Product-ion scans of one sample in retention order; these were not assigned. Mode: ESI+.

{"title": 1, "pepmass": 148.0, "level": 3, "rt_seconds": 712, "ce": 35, "mz": [75.8, 102.0, 129.9], "relInt": [5, 19, 100]}

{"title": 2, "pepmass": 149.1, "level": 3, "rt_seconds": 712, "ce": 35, "mz": [59.0, 131.0], "relInt": [8, 100]}

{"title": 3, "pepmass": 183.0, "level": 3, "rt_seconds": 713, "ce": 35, "mz": [111.3], "relInt": [100]}

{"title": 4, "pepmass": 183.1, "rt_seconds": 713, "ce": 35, "mz": [128.9, 146.9, 164.9], "relInt": [11, 52, 100]}

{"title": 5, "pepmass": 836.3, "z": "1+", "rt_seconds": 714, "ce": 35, "mz": [243.3, 419.9, 492.4, 521.4, 790.1, 809.5], "relInt": [63, 26, 72, 100, 16, 53]}

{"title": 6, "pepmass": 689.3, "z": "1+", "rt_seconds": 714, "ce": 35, "mz": [205.0, 346.3, 347.2, 348.6, 359.4, 367.2, 445.3, 467.4, 509.4, 510.3, 527.4, 528.2, 529.4, 629.5, 630.2, 658.0], "relInt": [3, 4, 16, 2, 2, 19, 6, 3, 63, 4, 4, 12, 100, 7, 4, 6]}

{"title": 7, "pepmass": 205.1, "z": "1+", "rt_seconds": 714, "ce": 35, "mz": [187.1], "relInt": [100]}

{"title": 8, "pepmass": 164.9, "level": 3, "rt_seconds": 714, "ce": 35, "mz": [111.0, 129.0, 146.4, 147.0], "relInt": [2, 31, 8, 100]}

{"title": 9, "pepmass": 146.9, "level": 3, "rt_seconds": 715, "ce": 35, "mz": [68.9, 82.8, 100.8, 103.0, 110.8, 129.0], "relInt": [100, 18, 10, 6, 48, 63]}

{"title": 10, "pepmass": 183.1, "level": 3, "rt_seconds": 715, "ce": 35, "mz": [165.0], "relInt": [100]}

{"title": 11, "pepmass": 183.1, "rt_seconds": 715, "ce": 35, "mz": [128.9, 146.9, 164.9], "relInt": [10, 51, 100]}

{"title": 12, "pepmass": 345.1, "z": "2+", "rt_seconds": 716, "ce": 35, "mz": [164.9, 183.0, 196.8, 212.9, 224.7, 226.0, 233.0, 301.5, 328.1, 367.6], "relInt": [36, 100, 19, 12, 20, 17, 9, 50, 9, 17]}

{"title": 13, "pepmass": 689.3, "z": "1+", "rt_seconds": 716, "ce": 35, "mz": [347.2, 365.0, 367.1, 430.3, 509.3, 510.0, 529.3, 622.0], "relInt": [12, 2, 21, 4, 40, 2, 100, 3]}

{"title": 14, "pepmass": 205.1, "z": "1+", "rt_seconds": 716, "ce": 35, "mz": [187.1], "relInt": [100]}

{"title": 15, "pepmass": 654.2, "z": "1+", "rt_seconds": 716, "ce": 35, "mz": [183.1, 257.7, 325.0, 344.9, 506.9, 529.3], "relInt": [2, 5, 12, 100, 44, 4]}

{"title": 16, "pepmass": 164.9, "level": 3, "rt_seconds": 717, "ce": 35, "mz": [68.9, 128.9, 146.9], "relInt": [2, 33, 100]}

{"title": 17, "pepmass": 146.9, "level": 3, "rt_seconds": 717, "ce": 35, "mz": [68.9, 89.1, 93.7, 110.9, 128.9], "relInt": [100, 2, 6, 10, 21]}

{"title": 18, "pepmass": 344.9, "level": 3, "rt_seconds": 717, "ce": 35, "mz": [183.0], "relInt": [100]}

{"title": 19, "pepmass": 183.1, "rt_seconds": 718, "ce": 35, "mz": [128.9, 146.8, 164.9], "relInt": [11, 49, 100]}

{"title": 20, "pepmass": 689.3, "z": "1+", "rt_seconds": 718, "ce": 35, "mz": [346.1, 347.2, 367.3, 509.3, 527.4, 529.3, 567.2, 672.3], "relInt": [8, 16, 25, 55, 4, 100, 6, 7]}

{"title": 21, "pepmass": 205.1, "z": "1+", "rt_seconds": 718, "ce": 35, "mz": [187.1], "relInt": [100]}

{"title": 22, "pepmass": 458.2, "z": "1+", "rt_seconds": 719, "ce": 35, "mz": [141.8, 226.2, 275.1, 280.3, 329.1, 343.2, 384.0, 440.3, 450.1], "relInt": [38, 54, 14, 16, 100, 42, 11, 45, 13]}

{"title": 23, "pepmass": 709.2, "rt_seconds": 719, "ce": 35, "mz": [364.2, 365.2, 367.2, 443.3, 536.0, 547.7, 691.0], "relInt": [3, 18, 100, 2, 6, 3, 3]}

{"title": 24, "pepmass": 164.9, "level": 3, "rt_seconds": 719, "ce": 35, "mz": [129.0, 147.0], "relInt": [26, 100]}

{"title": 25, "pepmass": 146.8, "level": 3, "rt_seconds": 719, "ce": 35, "mz": [68.9, 84.9, 102.8, 111.0, 128.8], "relInt": [100, 4, 6, 9, 41]}

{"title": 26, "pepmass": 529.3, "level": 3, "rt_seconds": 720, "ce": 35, "mz": [205.0, 347.0, 367.2, 469.2], "relInt": [10, 32, 100, 8]}

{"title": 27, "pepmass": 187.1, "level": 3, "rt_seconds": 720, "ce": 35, "mz": [169.0], "relInt": [100]}

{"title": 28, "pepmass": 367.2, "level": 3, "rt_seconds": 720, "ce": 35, "mz": [205.0], "relInt": [100]}

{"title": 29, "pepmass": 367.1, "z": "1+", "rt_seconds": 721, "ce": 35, "mz": [205.0], "relInt": [100]}

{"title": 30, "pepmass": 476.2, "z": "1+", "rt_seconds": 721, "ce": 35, "mz": [148.0, 167.2, 245.4, 294.1, 328.6, 343.7, 345.2, 354.1], "relInt": [87, 27, 9, 67, 100, 52, 45, 15]}

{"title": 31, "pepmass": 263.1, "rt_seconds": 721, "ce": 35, "mz": [132.0], "relInt": [100]}

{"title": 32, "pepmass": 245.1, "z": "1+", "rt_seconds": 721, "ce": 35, "mz": [131.9, 147.0, 227.1, 228.2], "relInt": [100, 5, 3, 2]}

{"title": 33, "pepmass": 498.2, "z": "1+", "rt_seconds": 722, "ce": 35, "mz": [367.2], "relInt": [100]}

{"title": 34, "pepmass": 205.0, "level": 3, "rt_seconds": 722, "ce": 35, "mz": [61.7], "relInt": [100]}

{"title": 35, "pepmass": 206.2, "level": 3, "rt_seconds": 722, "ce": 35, "mz": [171.8], "relInt": [100]}

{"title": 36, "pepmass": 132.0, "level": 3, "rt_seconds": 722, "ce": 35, "mz": [89.9, 114.1, 115.0], "relInt": [100, 2, 2]}

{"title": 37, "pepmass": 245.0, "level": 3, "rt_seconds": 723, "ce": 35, "mz": [184.7, 203.0, 217.0, 227.0, 228.1], "relInt": [48, 62, 41, 100, 41]}

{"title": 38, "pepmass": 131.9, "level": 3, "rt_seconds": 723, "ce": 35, "mz": [89.9], "relInt": [100]}

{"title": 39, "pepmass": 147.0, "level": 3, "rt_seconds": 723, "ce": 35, "mz": [65.8, 127.3, 130.0], "relInt": [4, 4, 100]}

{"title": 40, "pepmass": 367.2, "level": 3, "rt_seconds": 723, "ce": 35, "mz": [205.1], "relInt": [100]}

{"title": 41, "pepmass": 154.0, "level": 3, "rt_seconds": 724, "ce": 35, "mz": [136.1], "relInt": [100]}

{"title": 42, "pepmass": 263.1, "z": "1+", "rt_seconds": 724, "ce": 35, "mz": [132.0], "relInt": [100]}

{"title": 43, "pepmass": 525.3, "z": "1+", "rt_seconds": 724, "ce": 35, "mz": [262.9, 393.2, 393.8], "relInt": [100, 26, 67]}

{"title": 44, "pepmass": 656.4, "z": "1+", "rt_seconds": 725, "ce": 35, "mz": [308.0, 312.0, 321.0, 336.6, 344.9, 348.1, 349.1, 492.9, 523.0, 524.8, 557.2, 618.2, 637.4, 638.3], "relInt": [5, 4, 8, 10, 7, 7, 42, 9, 14, 100, 3, 9, 10, 23]}

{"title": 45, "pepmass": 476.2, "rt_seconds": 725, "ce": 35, "mz": [184.6, 249.3, 345.1, 390.9, 459.1], "relInt": [9, 12, 100, 58, 20]}

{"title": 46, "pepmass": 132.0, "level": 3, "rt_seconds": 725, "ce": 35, "mz": [89.9, 114.1, 115.0], "relInt": [100, 2, 2]}

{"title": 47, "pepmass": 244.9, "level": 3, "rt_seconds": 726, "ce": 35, "mz": [185.0, 198.9, 203.1, 227.6], "relInt": [31, 45, 41, 100]}

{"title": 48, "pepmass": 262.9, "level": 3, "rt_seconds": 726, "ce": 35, "mz": [132.0], "relInt": [100]}

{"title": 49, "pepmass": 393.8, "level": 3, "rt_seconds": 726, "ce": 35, "mz": [263.0], "relInt": [100]}

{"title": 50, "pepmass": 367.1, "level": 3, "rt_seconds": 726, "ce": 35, "mz": [205.1], "relInt": [100]}

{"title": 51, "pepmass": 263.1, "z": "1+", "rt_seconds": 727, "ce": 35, "mz": [131.9], "relInt": [100]}

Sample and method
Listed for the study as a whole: food metagenome, blank sample
Instrument: LTQ-FT (Thermo Fisher Scientific)
Run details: food: Pork hum; organism: food metagenome
Title: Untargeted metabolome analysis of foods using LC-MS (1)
